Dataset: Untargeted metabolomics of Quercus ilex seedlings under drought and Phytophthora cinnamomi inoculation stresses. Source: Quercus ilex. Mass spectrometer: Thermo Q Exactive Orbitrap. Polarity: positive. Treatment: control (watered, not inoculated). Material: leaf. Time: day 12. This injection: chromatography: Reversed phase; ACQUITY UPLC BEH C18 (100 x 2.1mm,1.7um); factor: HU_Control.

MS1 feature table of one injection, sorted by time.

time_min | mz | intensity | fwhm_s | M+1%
6.90 | 641.2554 | 6.4e6 | 3 | 36
6.90 | 423.2343 | 4.9e6 | 3 | 23
6.90 | 203.1790 | 3.6e6 | 4 | 19
6.90 | 399.2708 | 2.6e6 | 8 | 24
6.90 | 221.1895 | 1.6e6 | 4 | 17
6.90 | 604.4030 | 1.4e6 | 3 | 35
6.90 | 149.0957 | 2.8e6 | 17 | 10
6.90 | 239.2000 | 2.0e6 | 3 | 20
6.91 | 521.1619 | 1.2e7 | 3 | 26
6.91 | 433.2058 | 5.6e6 | 4 | 22
6.91 | 450.2323 | 3.4e6 | 3 | 21
6.91 | 516.2067 | 2.6e6 | 3 | 21
6.91 | 236.0800 | 2.4e6 | 3 | 22
6.91 | 539.2088 | 1.4e6 | 3 | -
6.92 | 543.2399 | 3.6e6 | 4 | 30
6.92 | 267.1560 | 1.7e6 | 3 | 17
6.92 | 492.2217 | 1.3e6 | 3 | 26
6.93 | 226.1796 | 2.2e6 | 3 | 13
6.93 | 645.1799 | 1.3e6 | 3 | 42
6.94 | 153.1270 | 7.2e6 | 3 | -
6.94 | 255.0898 | 3.1e6 | 3 | 12
6.94 | 581.2555 | 1.5e6 | 3 | 30
6.94 | 591.2399 | 1.5e6 | 3 | 33
6.94 | 595.1434 | 1.4e6 | 3 | 34
6.94 | 351.1407 | 4.5e6 | 3 | 18
6.95 | 221.1531 | 2.7e6 | 3 | 15
6.96 | 559.1774 | 1.7e6 | 3 | 32
6.96 | 537.1932 | 1.3e6 | 3 | 32
6.97 | 516.2429 | 6.7e6 | 3 | 26
6.97 | 335.1329 | 3.4e6 | 3 | 17
6.97 | 145.0856 | 3.1e6 | 3 | -
6.98 | 251.1613 | 1.0e7 | 3 | 13
6.98 | 683.2661 | 3.4e6 | 3 | 39
6.98 | 397.2189 | 2.7e6 | 3 | 21
6.98 | 349.1486 | 2.3e6 | 3 | 16
6.98 | 546.2534 | 2.3e6 | 3 | 28
6.98 | 661.2841 | 2.1e6 | 3 | 43
6.98 | 177.1633 | 2.0e6 | 3 | -
6.98 | 269.0852 | 1.8e6 | 3 | 29
6.98 | 195.1740 | 1.8e6 | 3 | 15
6.98 | 537.1721 | 1.7e6 | 3 | 28
6.98 | 191.0910 | 1.7e6 | 3 | -
6.98 | 717.2713 | 1.7e6 | 4 | -
6.98 | 246.2059 | 1.6e6 | 3 | -
6.98 | 497.1982 | 1.5e6 | 7 | -
6.98 | 213.1844 | 1.3e6 | 3 | -
6.98 | 193.1584 | 6.7e6 | 3 | 13
6.98 | 447.2215 | 6.7e6 | 4 | 25
6.98 | 211.1688 | 4.9e6 | 3 | 14
6.98 | 175.1477 | 2.9e6 | 3 | 12
6.98 | 312.1516 | 2.1e6 | 4 | -
6.98 | 243.0879 | 1.6e6 | 3 | 26
6.98 | 833.2976 | 1.6e6 | 3 | 49
6.98 | 417.1535 | 1.5e6 | 7 | 23
6.98 | 699.3548 | 1.5e6 | 3 | 39
7.00 | 311.1483 | 1.1e7 | 4 | -
7.00 | 513.1931 | 3.8e6 | 3 | 26
7.00 | 1040.7438 | 5.4e6 | 3 | 61
7.00 | 528.8579 | 2.9e6 | 3 | 59
7.00 | 543.4045 | 1.3e6 | 2 | 58
7.00 | 567.2399 | 1.3e6 | 6 | 32
7.02 | 351.1407 | 2.8e6 | 3 | 19
7.02 | 273.0626 | 1.4e6 | 3 | -
7.03 | 107.0853 | 1.2e7 | 3 | 8
7.03 | 255.0898 | 8.8e6 | 3 | 13
7.03 | 287.1160 | 6.1e6 | 3 | 13
7.03 | 171.1375 | 4.5e6 | 3 | 13
7.03 | 129.0543 | 2.3e6 | 141 | -
7.03 | 270.0543 | 1.7e6 | 3 | -
7.03 | 211.0962 | 1.3e6 | 4 | -
7.04 | 439.2293 | 5.0e6 | 3 | 23
7.04 | 291.1197 | 1.5e6 | 6 | -
7.04 | 553.2244 | 3.5e6 | 3 | 30
7.04 | 641.2554 | 3.3e6 | 3 | 36
7.05 | 523.2138 | 8.2e6 | 3 | 25
7.05 | 499.2138 | 3.5e6 | 3 | 29
7.05 | 249.1456 | 3.3e6 | 3 | 15
7.05 | 217.0830 | 1.5e6 | 3 | -
7.05 | 549.2295 | 1.3e6 | 3 | 35
7.06 | 237.1455 | 5.5e6 | 3 | 14
7.06 | 466.2637 | 1.1e7 | 3 | 24
7.06 | 215.1637 | 3.5e6 | 3 | 15
7.06 | 539.2816 | 2.2e6 | 4 | 29
7.06 | 226.1796 | 1.8e6 | 3 | 15
7.06 | 483.2192 | 1.8e6 | 4 | 26
7.06 | 631.2006 | 1.7e6 | 4 | 29
7.06 | 533.1889 | 1.7e6 | 3 | 24
7.06 | 227.1636 | 1.4e6 | 4 | -
7.07 | 137.1322 | 3.6e6 | 3 | 9
7.07 | 363.3097 | 3.4e6 | 3 | 24
7.07 | 317.1953 | 2.6e6 | 3 | 18
7.07 | 254.2109 | 2.4e6 | 3 | 16
7.07 | 515.2242 | 1.5e6 | 3 | 26
7.07 | 635.2660 | 1.4e6 | 3 | 34
7.07 | 619.2348 | 1.9e6 | 3 | 34
7.07 | 244.0957 | 1.6e6 | 3 | 23
7.08 | 545.3284 | 6.1e6 | 4 | -
7.08 | 543.2400 | 4.4e6 | 3 | 28
7.09 | 539.2085 | 1.4e6 | 4 | 27
7.10 | 401.2865 | 9.1e6 | 4 | 23
7.10 | 423.2344 | 2.9e6 | 3 | 25
7.10 | 393.1874 | 2.7e6 | 3 | 21
7.10 | 221.1895 | 2.7e6 | 4 | 14
7.10 | 221.1531 | 2.7e6 | 3 | 15
7.10 | 413.2138 | 1.9e6 | 4 | 22
7.10 | 243.1350 | 1.3e6 | 3 | -
7.11 | 125.9859 | 5.4e6 | 31 | -
7.11 | 203.1791 | 3.9e6 | 5 | 17
7.11 | 351.1407 | 1.7e6 | 4 | 20
7.12 | 134.9961 | 6.6e6 | 27 | -
7.12 | 191.1037 | 4.0e6 | 3 | 9
7.12 | 555.2765 | 2.0e6 | 3 | 35
7.12 | 531.2400 | 1.6e6 | 4 | 31
7.13 | 169.1219 | 1.4e6 | 5 | -
7.14 | 214.0892 | 2.5e6 | 519 | -
7.14 | 151.1114 | 2.8e6 | 5 | 12
7.15 | 649.2816 | 7.2e6 | 3 | 34
7.15 | 644.3263 | 1.7e6 | 3 | 33
7.15 | 251.0853 | 9.7e6 | 3 | 22
7.15 | 614.3158 | 7.9e6 | 3 | 33
7.15 | 433.2059 | 7.0e6 | 3 | 23
7.15 | 597.2892 | 5.3e6 | 3 | 34
7.15 | 318.1218 | 4.2e6 | 3 | 30
7.15 | 123.1165 | 4.0e6 | 4 | 10
7.15 | 397.1848 | 3.8e6 | 3 | 22
7.15 | 516.1276 | 2.0e6 | 3 | 30
7.15 | 295.1018 | 1.9e6 | 3 | -
7.15 | 283.1534 | 1.4e6 | 3 | -
7.15 | 547.1687 | 1.3e6 | 3 | 25
7.16 | 415.1953 | 5.8e6 | 3 | 22
7.16 | 947.4073 | 1.8e6 | 2 | 49
7.16 | 379.1742 | 1.7e6 | 3 | 24
7.16 | 539.2266 | 1.7e6 | 3 | 30
7.16 | 291.0382 | 1.7e6 | 3 | -
7.16 | 501.1723 | 1.5e6 | 3 | 22
7.16 | 482.1901 | 1.3e6 | 3 | 44
7.16 | 267.1562 | 1.9e6 | 5 | -
7.17 | 363.3097 | 4.1e6 | 3 | 19
7.17 | 325.2731 | 4.0e6 | 3 | 20
7.17 | 441.2451 | 3.1e6 | 6 | 25
7.17 | 289.2520 | 1.7e6 | 4 | 24
7.18 | 307.2625 | 2.5e6 | 8 | 24
7.18 | 579.2189 | 1.4e6 | 5 | 32
7.19 | 439.2293 | 4.0e6 | 4 | 25
7.19 | 125.9860 | 5.2e6 | 9 | -
7.19 | 243.0879 | 2.6e6 | 3 | 23
7.20 | 447.2215 | 6.6e6 | 3 | 21
7.20 | 464.2480 | 3.9e6 | 4 | 22
7.20 | 621.2871 | 1.8e6 | 3 | 37
7.21 | 311.1483 | 6.9e6 | 4 | 18
7.21 | 193.1584 | 1.5e6 | 3 | -
7.22 | 175.1477 | 1.9e6 | 3 | 14
7.22 | 529.2608 | 1.6e6 | 5 | 31
7.22 | 277.1769 | 1.5e6 | 10 | -
7.23 | 513.2295 | 1.4e6 | 4 | -
7.23 | 545.3284 | 7.3e6 | 4 | 29
7.23 | 543.2400 | 5.2e6 | 3 | 26
7.23 | 531.2191 | 1.9e6 | 5 | 30
7.24 | 295.1018 | 5.5e6 | 3 | 14
7.24 | 533.1893 | 5.4e6 | 3 | 26
7.24 | 251.0852 | 3.3e6 | 3 | 25
7.24 | 265.1041 | 2.7e6 | 3 | 14
7.24 | 502.1484 | 2.2e6 | 3 | 36
7.24 | 115.0387 | 2.0e6 | 4 | -
7.24 | 475.2003 | 1.6e6 | 2 | 43
7.24 | 133.0490 | 1.3e6 | 3 | -
7.24 | 97.0282 | 1.3e6 | 4 | -
7.24 | 480.2429 | 9.0e6 | 3 | 22
7.24 | 137.1322 | 8.7e6 | 4 | 11
7.24 | 547.3442 | 8.2e6 | 7 | 29
7.24 | 123.1165 | 3.9e6 | 4 | -
7.24 | 919.4491 | 2.3e6 | 3 | 47
7.24 | 244.0957 | 2.3e6 | 4 | 24
7.24 | 468.2106 | 2.2e6 | 3 | 48
7.24 | 183.1376 | 1.7e6 | 4 | -
7.24 | 81.0696 | 1.7e6 | 4 | -
7.24 | 113.0594 | 1.3e6 | 3 | -
7.25 | 317.1952 | 2.2e6 | 3 | 18
7.25 | 223.1298 | 1.7e6 | 4 | -
7.25 | 439.1930 | 1.4e6 | 3 | 24
7.25 | 221.1531 | 3.8e6 | 3 | 14
7.25 | 147.1165 | 1.7e6 | 4 | -
7.25 | 85.0282 | 1.4e6 | 5 | -
7.26 | 193.1195 | 3.6e6 | 3 | 12
7.26 | 399.2708 | 2.8e6 | 3 | 21
7.26 | 343.2836 | 2.8e6 | 4 | 23
7.26 | 325.2730 | 2.5e6 | 4 | -
7.26 | 271.1534 | 1.7e6 | 4 | 17
7.26 | 243.1350 | 1.4e6 | 3 | -
7.26 | 293.1353 | 6.7e6 | 3 | 15
7.26 | 253.1429 | 2.7e6 | 4 | 15
7.26 | 361.2940 | 2.0e6 | 4 | -
7.27 | 351.1406 | 1.3e6 | 4 | -
7.27 | 109.1009 | 5.8e6 | 3 | 9
7.27 | 187.1324 | 5.7e6 | 3 | 12
7.27 | 169.1219 | 4.4e6 | 3 | 13
7.27 | 177.1633 | 1.5e6 | 4 | -
7.27 | 135.0801 | 1.4e6 | 5 | -
7.28 | 525.2295 | 2.7e6 | 5 | 30
7.28 | 423.2344 | 2.4e6 | 4 | 28
